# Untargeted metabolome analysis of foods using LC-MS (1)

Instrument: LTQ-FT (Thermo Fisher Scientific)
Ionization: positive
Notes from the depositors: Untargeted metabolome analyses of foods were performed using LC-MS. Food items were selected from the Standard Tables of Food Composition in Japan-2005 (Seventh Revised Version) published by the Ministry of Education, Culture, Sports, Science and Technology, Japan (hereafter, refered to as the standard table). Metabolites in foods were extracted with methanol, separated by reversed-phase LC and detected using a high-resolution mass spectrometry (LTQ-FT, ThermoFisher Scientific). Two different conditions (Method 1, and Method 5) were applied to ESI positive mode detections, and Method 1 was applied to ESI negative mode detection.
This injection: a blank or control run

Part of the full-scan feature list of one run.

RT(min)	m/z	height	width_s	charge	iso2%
61.43	392.287	3.4e3	14	-	-
61.46	424.940	3.7e3	24	-	-
61.49	920.678	2.7e3	18	-	-
61.52	440.267	2.7e3	7	-	-
61.52	502.205	2.7e3	11	-	-
61.54	552.427	5.0e3	11	-	-
61.54	424.948	3.8e3	16	-	-
61.54	394.593	3.7e3	9	-	-
61.54	920.695	3.4e3	16	-	-
61.66	394.583	3.5e3	26	-	-
61.66	460.349	2.8e3	45	-	-
61.72	378.248	5.1e3	165	-	-
61.72	789.140	4.9e3	19	-	-
61.72	1380.969	3.2e3	17	-	-
61.72	440.267	2.9e3	13	-	-
61.76	613.776	6.0e3	9	-	-
61.76	552.401	3.8e3	11	-	-
61.76	249.206	3.4e3	51	-	-
61.76	424.927	3.4e3	13	-	-
61.76	364.269	3.0e3	17	-	-
61.76	392.264	2.7e3	36	-	-
61.79	690.506	6.2e3	33	-	-
61.79	198.185	2.6e3	15	-	-
61.82	613.791	6.4e3	31	-	-
61.82	552.414	4.0e3	26	-	-
61.82	424.935	3.4e3	26	-	-
61.82	360.238	2.7e3	26	-	-
61.88	690.523	6.3e3	15	-	-
61.88	613.802	6.0e3	11	-	-
61.88	552.432	2.8e3	13	-	-
61.95	789.161	4.9e3	19	-	-
61.95	552.421	3.7e3	9	-	-
61.95	394.586	2.8e3	13	-	-
62.01	552.392	3.6e3	34	-	-
62.01	424.920	2.9e3	24	-	-
62.01	396.259	2.8e3	35	-	-
62.04	613.767	4.9e3	7	-	-
62.04	613.754	2.9e3	15	-	-
62.10	552.400	4.6e3	35	-	-
62.10	424.925	3.9e3	22	-	-
62.10	394.572	3.6e3	13	-	-
62.13	613.796	5.5e3	6	-	-
62.23	1380.935	3.7e3	21	-	-
62.23	373.240	3.0e3	13	1	-
62.23	920.647	2.8e3	26	-	-
62.23	460.333	2.7e3	23	-	-
62.26	357.245	3.1e3	15	-	-
62.29	613.776	4.8e3	13	-	-
62.29	394.566	2.7e3	28	-	-
62.38	394.581	3.3e3	17	-	-
62.38	392.287	3.2e3	60	-	-
62.38	920.667	2.8e3	10	-	-
62.42	360.238	3.2e3	9	-	-
62.42	249.206	3.0e3	62	-	-
62.42	396.259	2.7e3	21	-	-
62.51	1104.767	2.6e3	41	-	-
62.54	789.125	5.0e3	18	-	-
62.54	394.572	3.4e3	15	-	-
62.54	426.288	2.6e3	41	-	-
62.60	613.760	6.2e3	13	-	-
62.60	690.476	5.9e3	14	-	-
62.60	424.914	3.2e3	16	-	-
62.60	357.245	3.0e3	20	-	-
62.60	396.259	2.7e3	9	-	-
62.63	378.248	5.3e3	7	-	-
62.63	1380.958	3.5e3	14	-	-
62.63	392.287	3.1e3	15	-	-
62.66	424.936	3.4e3	24	-	-
62.69	789.157	4.5e3	22	-	-
62.75	552.398	4.4e3	9	-	-
62.75	424.924	3.5e3	23	-	-
62.75	502.181	2.6e3	7	-	-
62.78	360.238	2.7e3	59	-	-
62.78	394.585	2.7e3	24	-	-
62.81	690.527	3.3e3	15	-	-
62.81	392.287	3.3e3	25	-	-
62.81	613.806	3.1e3	13	-	-
62.81	396.259	2.9e3	11	-	-
62.81	392.264	2.7e3	56	-	-
62.84	789.143	5.0e3	65	-	-
62.84	552.409	4.9e3	39	-	-
62.84	424.932	3.8e3	17	-	-
62.84	1380.956	3.4e3	15	-	-
62.84	460.344	2.9e3	44	-	-
62.90	1104.781	2.8e3	15	-	-
63.00	613.771	6.1e3	41	-	-
63.03	920.657	2.8e3	32	-	-
63.06	357.245	3.3e3	32	-	-
63.06	396.259	2.7e3	15	-	-
63.10	1380.936	3.6e3	19	-	-
63.10	424.927	3.5e3	30	-	-
63.10	394.575	3.1e3	23	-	-
63.16	613.799	5.5e3	9	-	-
63.19	552.389	3.5e3	34	-	-
63.28	249.206	2.8e3	46	-	-
63.31	613.761	4.9e3	7	-	-
63.31	392.287	3.5e3	27	-	-
63.31	424.912	2.9e3	40	-	-
63.31	394.563	2.6e3	17	-	-
63.37	690.512	5.2e3	7	-	-
